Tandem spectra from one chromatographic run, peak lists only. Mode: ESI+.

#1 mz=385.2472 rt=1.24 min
[59.0630  75 | 119.0862  16 | 265.1417  8 | 350.2958  11 | 368.2715  4 | 385.2463  100]

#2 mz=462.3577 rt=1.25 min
[88.0795  4 | 133.1000  6 | 135.0766  5 | 147.0618  12 | 151.0758  2 | 163.1517  4 | 187.1514  6 | 221.1467  2 | 223.1674  26 | 324.9714  2 | 341.0124  11 | 359.0375  8 | 409.3031  8 | 421.1842  3 | 427.3193  26 | 429.0979  11 | 445.3257  56 | 462.3545  100]

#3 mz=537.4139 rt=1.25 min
[59.0636  6 | 67.0544  3 | 81.0734  10 | 161.1273  5 | 214.9562  22 | 239.0036  6 | 281.0549  50 | 282.0415  19 | 343.2642  28 | 389.3170  29 | 389.3445  62 | 417.1476  23 | 501.3971  100 | 502.3816  32 | 502.4032  75 | 504.1050  75 | 519.3526  8 | 519.3954  59 | 519.4202  25 | 520.3969  42]

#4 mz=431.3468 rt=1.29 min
[59.0629  78 | 116.9670  3 | 195.0370  12 | 237.0830  18 | 431.3481  100]

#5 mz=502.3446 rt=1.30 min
[119.0850  3 | 203.1776  3 | 361.2733  100 | 431.3531  3 | 467.3762  6 | 484.2827  3 | 485.3796  4 | 502.3518  13]

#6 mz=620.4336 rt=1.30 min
[104.1079  5 | 133.0856  5 | 184.0737  4 | 233.1868  3 | 277.2154  4 | 319.1917  4 | 426.3529  6 | 443.1924  3 | 502.2432  3 | 502.2658  10 | 521.3466  8 | 540.4458  8 | 558.2868  83 | 560.2801  7 | 603.3950  7 | 603.4214  9 | 620.4370  100]

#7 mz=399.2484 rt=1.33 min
[59.0630  48 | 101.0958  11 | 107.0900  5 | 108.0877  7 | 119.0852  28 | 120.0869  9 | 134.0988  6 | 135.0792  11 | 143.0130  9 | 183.1194  9 | 199.0716  29 | 208.1093  7 | 255.1817  10 | 256.9629  24 | 265.1382  13 | 274.9834  5 | 296.2969  11 | 299.1647  62 | 338.9684  39 | 364.1404  18 | 381.3089  9 | 399.2471  100]

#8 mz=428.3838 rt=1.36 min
[59.0621  30 | 133.1048  3 | 157.0764  4 | 277.1510  11 | 357.2346  8 | 411.1758  13 | 428.3840  100]

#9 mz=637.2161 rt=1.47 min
[59.0627  13 | 89.0609  1 | 133.0865  1 | 248.2051  1 | 291.2306  1 | 292.2418  1 | 443.3221  1 | 559.3711  1 | 576.4082  1 | 577.3353  1 | 577.3652  1 | 577.3777  3 | 619.3954  1 | 619.4188  1 | 619.4401  3 | 620.4332  10 | 635.3950  1 | 637.2178  100]

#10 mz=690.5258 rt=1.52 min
[133.0855  3 | 184.0727  29 | 217.0146  3 | 478.3344  2 | 496.3391  79 | 504.3072  5 | 505.3098  13 | 690.5265  100]

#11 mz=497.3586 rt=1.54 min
[124.9999  5 | 184.0735  100 | 185.0763  28 | 479.3326  7]

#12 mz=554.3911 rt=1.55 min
[184.0727  36 | 355.0775  3 | 371.1024  6 | 478.3210  4 | 496.3387  100 | 537.4069  3 | 554.3914  10]

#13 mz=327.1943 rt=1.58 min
[91.0559  4 | 103.0414  6 | 117.0708  5 | 119.0855  100 | 133.0643  4 | 147.0787  6 | 152.0630  4 | 207.0994  8 | 215.0304  4 | 220.1205  3 | 235.1472  5 | 267.1633  17 | 285.1783  4 | 327.1962  4]

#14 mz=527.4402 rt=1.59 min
[59.0629  28 | 104.1097  2 | 133.0845  3 | 184.0816  4 | 240.1504  1 | 327.2043  2 | 328.1984  3 | 328.2194  6 | 365.1617  3 | 469.3490  2 | 491.2963  5 | 497.7963  5 | 510.4141  5 | 525.7610  9 | 527.4395  100]

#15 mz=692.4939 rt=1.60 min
[89.0600  1 | 131.0709  1 | 133.0864  4 | 177.1107  2 | 184.0725  4 | 185.0757  1 | 261.2270  2 | 305.2515  5 | 349.2705  1 | 480.3397  1 | 496.3411  4 | 497.3431  10 | 498.3471  30 | 518.3137  6 | 535.3129  2 | 589.1721  2 | 589.2050  1 | 632.2517  1 | 632.2662  2 | 675.4666  18 | 692.4936  100]

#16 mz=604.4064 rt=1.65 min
[184.0734  9 | 305.2495  4 | 447.2578  4 | 519.3301  3 | 528.3453  5 | 546.3524  100 | 587.4173  19]

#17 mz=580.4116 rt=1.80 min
[184.0732  13 | 504.3431  5 | 522.3553  100 | 580.4089  10]

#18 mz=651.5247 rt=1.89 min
[59.0638  13 | 184.0744  1 | 217.0183  2 | 311.2664  1 | 325.2061  2 | 349.1876  4 | 349.2136  4 | 457.3005  1 | 457.3349  1 | 463.2032  1 | 485.2552  1 | 544.3450  2 | 593.4613  1 | 634.5063  1 | 651.5276  100]

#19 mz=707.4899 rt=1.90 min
[232.9827  2 | 324.8965  1 | 324.9121  2 | 342.9275  1 | 427.0106  41 | 445.0219  9 | 513.2244  5 | 644.4244  1 | 690.4609  2 | 707.4879  100]

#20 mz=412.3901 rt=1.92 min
[59.0630  84 | 83.0860  3 | 100.1131  6 | 149.0258  6 | 217.0176  60 | 218.0209  44 | 232.9846  7 | 293.0031  15 | 310.9860  4 | 338.2649  4 | 352.0417  3 | 352.3198  6 | 377.2948  6 | 395.2358  4 | 395.3119  7 | 412.3901  100]

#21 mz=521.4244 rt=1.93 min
[95.0866  7 | 104.1052  8 | 184.0724  38 | 185.0751  9 | 195.0390  33 | 217.0175  14 | 319.1970  8 | 327.2188  10 | 391.3614  7 | 401.1985  100 | 419.3856  11 | 433.3289  7 | 461.2062  16 | 461.2459  11 | 462.2430  6 | 465.1216  6 | 467.3836  37 | 485.3869  12 | 485.4065  10 | 503.3387  12 | 503.4129  75 | 521.4188  88]

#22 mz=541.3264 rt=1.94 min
[104.1068  7 | 177.1082  7 | 184.0673  8 | 195.0356  10 | 281.2463  28 | 299.2567  7 | 319.1968  8 | 328.2019  5 | 339.2871  8 | 393.1719  25 | 435.1715  7 | 469.4019  5 | 481.1718  17 | 481.3534  5 | 483.3615  19 | 487.4070  6 | 504.3494  14 | 505.4314  22 | 506.4368  11 | 523.4332  56 | 524.4403  14 | 541.3331  100]

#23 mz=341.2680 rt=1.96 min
[59.0612  1 | 152.0652  3 | 153.0650  1 | 165.0717  2 | 167.0823  2 | 171.0496  2 | 228.0907  3 | 229.0358  2 | 251.0494  1 | 265.0593  1 | 281.1820  4 | 323.1879  2 | 324.2479  1 | 341.2661  100]

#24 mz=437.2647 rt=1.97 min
[59.0634  21 | 149.0296  3 | 256.9583  3 | 267.1602  4 | 319.1969  100 | 337.2081  19 | 377.1496  11 | 377.2426  16 | 377.2637  6 | 378.2467  10 | 379.2383  5 | 437.2659  32]

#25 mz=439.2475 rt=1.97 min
[263.1295  3 | 319.1947  100 | 320.1975  5 | 337.2057  13 | 379.2144  15 | 439.2449  12]

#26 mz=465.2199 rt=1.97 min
[119.0840  7 | 131.0852  5 | 145.1072  5 | 165.0492  6 | 167.0618  3 | 193.0962  3 | 195.1234  3 | 197.0722  14 | 220.1245  38 | 223.1523  9 | 225.0622  12 | 235.1475  100 | 237.1622  45 | 281.1040  13 | 299.1227  10 | 313.1330  9 | 331.1466  85 | 335.2175  4 | 447.3794  3 | 448.3552  15 | 465.2187  33]

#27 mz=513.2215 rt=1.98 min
[104.1057  2 | 105.1094  1 | 116.9703  1 | 146.8709  2 | 148.8868  2 | 184.0740  9 | 185.0760  5 | 186.0742  6 | 187.0786  2 | 195.0347  7 | 232.9841  21 | 250.9924  7 | 319.1952  12 | 319.2170  3 | 337.1972  1 | 442.3695  2 | 461.9574  5 | 478.4080  2 | 495.3492  4 | 495.4112  1 | 496.4026  3 | 513.2239  100]

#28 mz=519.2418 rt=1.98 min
[104.1078  7 | 146.9826  4 | 217.0158  53 | 217.0302  8 | 238.9984  55 | 313.2722  4 | 319.1876  9 | 325.2130  100 | 401.2024  4 | 459.2516  4 | 460.2502  83 | 465.3753  9 | 519.2365  58]

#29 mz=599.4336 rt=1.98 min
[319.1945  100 | 337.2035  10 | 599.4357  44]

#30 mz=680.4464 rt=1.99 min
[184.0718  10 | 267.1532  3 | 540.3198  20 | 620.3269  14 | 621.3907  2 | 621.4217  35 | 622.3597  11 | 622.4130  8 | 663.4494  12 | 663.4866  3 | 680.4366  100]

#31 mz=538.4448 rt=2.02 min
[184.0740  4 | 467.3860  5 | 478.1927  10 | 480.3466  100 | 485.3980  4 | 503.4105  18 | 505.1099  3 | 521.4171  24 | 532.3406  3]

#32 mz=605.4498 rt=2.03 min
[59.0622  8 | 195.0354  4 | 217.0175  31 | 325.2132  100 | 411.0471  25 | 434.2499  4]

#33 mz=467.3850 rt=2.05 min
[59.0611  18 | 280.2289  9 | 306.2505  8 | 320.2264  5 | 320.2580  8 | 390.3479  5 | 404.3620  100 | 409.3772  14 | 414.3495  28 | 432.3588  38 | 450.3687  27 | 467.3781  19]

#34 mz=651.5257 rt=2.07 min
[59.0639  12 | 184.0782  4 | 253.1012  5 | 532.3325  7 | 575.4202  3 | 649.1840  4 | 651.5276  100]

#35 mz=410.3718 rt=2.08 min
[57.0721  3 | 59.0630  48 | 113.1347  2 | 115.0808  2 | 149.0250  19 | 165.0956  2 | 167.0296  2 | 217.0195  2 | 261.1428  2 | 279.1609  3 | 369.2053  2 | 393.2372  5 | 410.3747  100]

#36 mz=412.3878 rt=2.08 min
[59.0628  68 | 100.1111  3 | 217.0206  12 | 218.0213  18 | 232.9827  11 | 292.9957  6 | 352.0427  11 | 377.2966  3 | 395.2250  5 | 412.3858  100]

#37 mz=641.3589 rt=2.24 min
[111.0927  90 | 195.0383  9 | 217.0184  4 | 371.0495  13 | 389.0710  4 | 415.1679  4 | 447.1899  8 | 447.3284  4 | 447.3508  3 | 531.2744  3 | 583.2363  4 | 641.3593  100]

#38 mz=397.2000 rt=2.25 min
[117.0728  6 | 119.0871  75 | 133.0647  13 | 149.0229  18 | 150.0269  9 | 196.1310  6 | 197.1286  15 | 249.0704  4 | 250.0764  5 | 263.1272  10 | 270.2296  4 | 295.1887  25 | 296.1946  72 | 313.1941  4 | 314.2108  29 | 315.1703  4 | 355.2852  4 | 356.2298  8 | 380.2073  7 | 380.2260  7 | 380.3312  15 | 397.2045  100]

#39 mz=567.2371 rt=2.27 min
[59.0631  29 | 184.0763  5 | 509.3714  5 | 567.2406  100]

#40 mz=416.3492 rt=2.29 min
[59.0630  26 | 119.0893  3 | 279.2209  3 | 295.1930  38 | 296.1976  100 | 313.2000  4 | 314.2007  12 | 314.2136  10 | 343.1354  4 | 355.2282  12 | 356.2202  36 | 374.2165  4 | 399.1967  5 | 399.2459  12]

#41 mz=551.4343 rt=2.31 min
[119.0858  15 | 120.0891  6 | 237.1618  4 | 295.1942  100 | 313.2053  21 | 357.2876  4 | 491.2341  4 | 534.2866  54 | 551.4330  77]

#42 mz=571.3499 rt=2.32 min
[116.9674  10 | 133.0845  5 | 177.1113  7 | 195.0370  94 | 217.0167  22 | 281.2469  5 | 314.9860  20 | 371.2291  17 | 372.2283  24 | 377.1024  3 | 377.2584  9 | 471.1833  7 | 511.2016  100 | 511.3120  9 | 513.1737  4 | 513.2748  29 | 529.2330  4 | 536.1359  5 | 554.4291  7 | 554.4447  5 | 571.3480  29]

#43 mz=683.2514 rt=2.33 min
[232.9816  6 | 324.9054  13 | 342.9119  5 | 427.0099  100 | 445.0180  22 | 623.3480  4 | 683.2534  92]

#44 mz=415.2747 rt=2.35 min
[119.0864  4 | 295.1947  100 | 313.2050  22 | 355.2171  23 | 373.2310  6]

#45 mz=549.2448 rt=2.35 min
[119.0860  25 | 120.0895  10 | 133.0645  4 | 232.9828  10 | 250.9939  3 | 263.1284  5 | 264.1301  4 | 293.0050  4 | 355.2821  30 | 398.2068  7 | 412.1815  5 | 489.2228  40 | 507.2292  4 | 532.2763  100]

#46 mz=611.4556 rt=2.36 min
[279.2302  5 | 280.2382  6 | 295.1948  100 | 313.2050  26 | 355.2168  10 | 404.3624  3 | 491.2274  3 | 551.4335  77 | 558.4622  7 | 569.4454  5 | 576.4699  18 | 594.4818  12 | 611.4510  32]

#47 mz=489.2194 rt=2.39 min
[116.9667  1 | 146.8738  3 | 148.8902  5 | 195.0377  12 | 217.0202  3 | 232.9822  35 | 237.0920  5 | 250.9925  11 | 269.0023  2 | 281.1773  1 | 294.9964  4 | 295.1480  2 | 295.1911  5 | 295.2831  2 | 369.1701  3 | 431.1091  2 | 432.0874  3 | 471.3922  2 | 476.1236  2 | 489.2252  100]

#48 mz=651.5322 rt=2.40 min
[59.0636  15 | 125.0028  2 | 184.0737  43 | 185.0756  9 | 195.0353  1 | 232.9800  2 | 253.0838  1 | 291.0273  2 | 291.0448  2 | 395.0635  3 | 395.0834  2 | 457.3275  5 | 489.2257  14 | 507.2330  2 | 524.3575  2 | 547.2717  6 | 562.3332  1 | 593.4905  2 | 607.4010  2 | 633.4327  3 | 634.4597  5 | 651.5284  100]

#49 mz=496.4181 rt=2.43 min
[86.0990  4 | 89.0619  8 | 104.1078  15 | 125.0014  6 | 133.0880  13 | 177.1131  9 | 184.0742  60 | 195.1211  3 | 239.1568  3 | 283.1742  79 | 313.2689  6 | 478.3316  14 | 478.3472  3 | 479.3973  18 | 496.4185  100]

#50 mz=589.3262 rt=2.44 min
[59.0633  14 | 201.0435  1 | 395.0682  1 | 531.2811  1 | 546.3568  1 | 547.3704  1 | 587.5006  1 | 589.3237  100]

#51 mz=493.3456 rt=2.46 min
[59.0650  1 | 195.0283  4 | 195.0470  3 | 239.0037  5 | 251.0409  4 | 308.1081  10 | 363.1759  4 | 364.1715  7 | 420.2305  8 | 434.2759  5 | 476.2982  7 | 476.3118  3 | 476.3958  5 | 493.3476  100]

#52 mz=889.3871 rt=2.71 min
[59.0632  8 | 195.0370  31 | 253.0896  100 | 695.3588  28 | 889.3896  23]

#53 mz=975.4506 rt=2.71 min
[581.2419  18 | 582.2458  7 | 637.3069  100 | 638.3088  51 | 639.3165  4 | 640.3271  4 | 654.3298  22 | 655.3353  11 | 659.2886  91 | 660.2900  39 | 966.9562  5 | 975.4644  73]

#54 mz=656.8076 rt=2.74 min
[526.1832  5 | 527.1849  8 | 581.2457  8 | 582.2461  9 | 583.2484  39 | 584.2541  5 | 637.3055  22 | 639.3098  100 | 640.3146  15 | 656.8080  5]

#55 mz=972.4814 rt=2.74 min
[581.2397  16 | 637.3046  100 | 654.3295  23 | 972.4828  16]

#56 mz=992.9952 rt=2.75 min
[581.2448  16 | 637.3066  100 | 654.3239  10 | 654.3513  5 | 660.2877  5 | 661.2949  8 | 662.2924  8 | 695.3543  71 | 992.9968  4]

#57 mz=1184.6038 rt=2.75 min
[397.2048  4 | 411.1818  3 | 531.2732  100 | 548.3019  9 | 637.3056  11 | 853.3218  3 | 854.3068  4 | 1184.5988  41]

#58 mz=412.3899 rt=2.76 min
[59.0631  75 | 149.0184  3 | 217.0139  14 | 218.0170  17 | 232.9831  6 | 293.0147  7 | 352.0744  3 | 352.3605  3 | 353.2656  48 | 395.3904  5 | 412.3853  100]

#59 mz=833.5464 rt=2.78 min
[116.9655  4 | 195.0344  67 | 196.0392  20 | 197.0388  8 | 489.2175  12 | 503.2664  36 | 563.2585  13 | 637.3000  6 | 668.2829  5 | 668.4084  100 | 668.9025  8 | 668.9346  3 | 817.3582  23 | 817.4100  5]

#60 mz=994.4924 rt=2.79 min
[637.3072  70 | 654.3250  16 | 655.3307  13 | 659.2670  20 | 659.2977  100 | 663.4216  8 | 664.4536  12 | 696.3719  14]

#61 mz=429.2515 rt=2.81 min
[295.1937  100 | 313.2031  21 | 369.2310  15 | 429.2513  86]

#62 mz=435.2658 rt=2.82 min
[104.9931  7 | 301.2091  10 | 314.9966  3 | 353.2663  100 | 375.2461  23 | 435.2711  26]

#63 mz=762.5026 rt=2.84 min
[295.1948  13 | 313.2044  3 | 369.2295  5 | 430.2456  2 | 432.2258  52 | 450.2407  2 | 607.4611  2 | 625.4839  2 | 699.5019  3 | 700.5149  4 | 762.4998  100]

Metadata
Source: Homo sapiens
Study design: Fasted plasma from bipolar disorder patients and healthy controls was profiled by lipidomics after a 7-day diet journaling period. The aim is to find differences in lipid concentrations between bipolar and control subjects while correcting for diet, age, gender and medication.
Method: positive mode QTOF
Material: fasted plasma
Clinical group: healthy control
Title: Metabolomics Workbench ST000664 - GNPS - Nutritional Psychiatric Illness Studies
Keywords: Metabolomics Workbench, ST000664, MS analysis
